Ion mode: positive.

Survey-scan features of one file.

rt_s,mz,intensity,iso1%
726,158.002,2.2e1,-
726,433.234,1.7e1,-
727,528.401,3.7e1,-
727,145.951,1.5e1,-
727,261.226,1.1e1,-
727,117.961,1.1e1,-
727,114.019,6.1e0,-
727,184.985,3.2e1,-
728,126.965,7.4e0,-
728,484.380,4.6e1,-
728,446.327,1.6e1,-
728,467.352,1.5e1,-
729,108.961,6.1e0,-
729,125.967,6.1e0,-
729,366.321,4.2e1,-
729,165.987,2.2e1,-
729,292.251,5.1e0,-
730,111.982,1.3e1,-
730,327.252,1.3e1,-
730,101.510,1.0e1,-
731,410.346,4.5e1,-
731,151.981,5.9e0,-
732,141.964,4.7e1,-
732,113.014,1.8e1,-
732,100.015,1.5e1,-
732,149.954,9.1e0,-
732,114.013,6.1e0,-
733,154.992,1.9e1,-
733,499.404,6.1e0,-
734,130.006,9.1e0,-
735,113.967,3.9e1,-
735,371.273,2.1e1,-
735,163.993,9.1e0,-
735,144.991,9.1e0,-
735,159.970,9.1e0,-
735,679.415,6.0e0,-
736,143.961,4.1e1,-
736,337.274,1.6e1,-
736,528.399,9.1e0,-
736,598.271,8.1e0,-
737,142.995,1.1e1,-
737,140.996,2.7e1,-
737,597.289,1.2e1,-
738,158.006,2.1e1,-
738,112.518,2.6e1,-
738,433.227,8.1e0,-
738,124.958,8.1e0,-
738,125.977,5.8e0,-
739,108.023,7.1e0,-
739,523.347,2.4e1,-
739,128.950,2.3e1,-
739,112.515,2.0e1,-
740,100.008,5.5e0,-
740,100.013,1.3e1,-
740,110.519,8.1e0,-
740,101.513,8.1e0,-
741,145.953,1.5e1,-
742,169.981,1.1e1,-
742,138.972,9.1e0,-
742,115.968,2.6e1,-
742,102.506,8.1e0,-
742,101.004,6.2e0,-
742,109.521,6.1e0,-
743,158.002,2.2e1,-
743,156.982,1.4e1,-
743,137.961,1.5e1,-
743,125.968,1.1e1,-
743,112.086,9.6e0,-
744,167.987,6.1e0,-
744,113.520,6.0e0,-
745,111.982,1.3e1,-
745,178.986,1.1e1,-
745,102.030,6.0e0,-
746,644.480,8.1e0,-
747,113.965,4.0e1,-
747,286.904,7.1e0,-
747,159.958,7.0e0,-
747,108.962,7.1e0,-
748,110.019,3.0e1,-
748,113.014,3.0e1,-
748,243.889,2.4e1,-
748,153.982,1.2e1,-
748,523.359,2.7e1,-
749,556.432,1.4e1,-
749,124.956,8.1e0,-
749,140.955,1.5e1,-
750,184.987,4.3e1,10
751,100.012,1.8e1,-
751,144.980,1.3e1,-
751,139.026,9.1e0,-
751,256.908,8.1e0,-
751,261.223,7.1e0,-
752,101.010,8.0e0,-
752,102.028,5.1e0,-
753,140.999,2.7e1,-
753,415.223,7.1e0,-
754,241.884,2.0e1,-
754,337.287,5.1e0,-
754,143.965,4.5e1,-
754,243.884,2.0e1,-
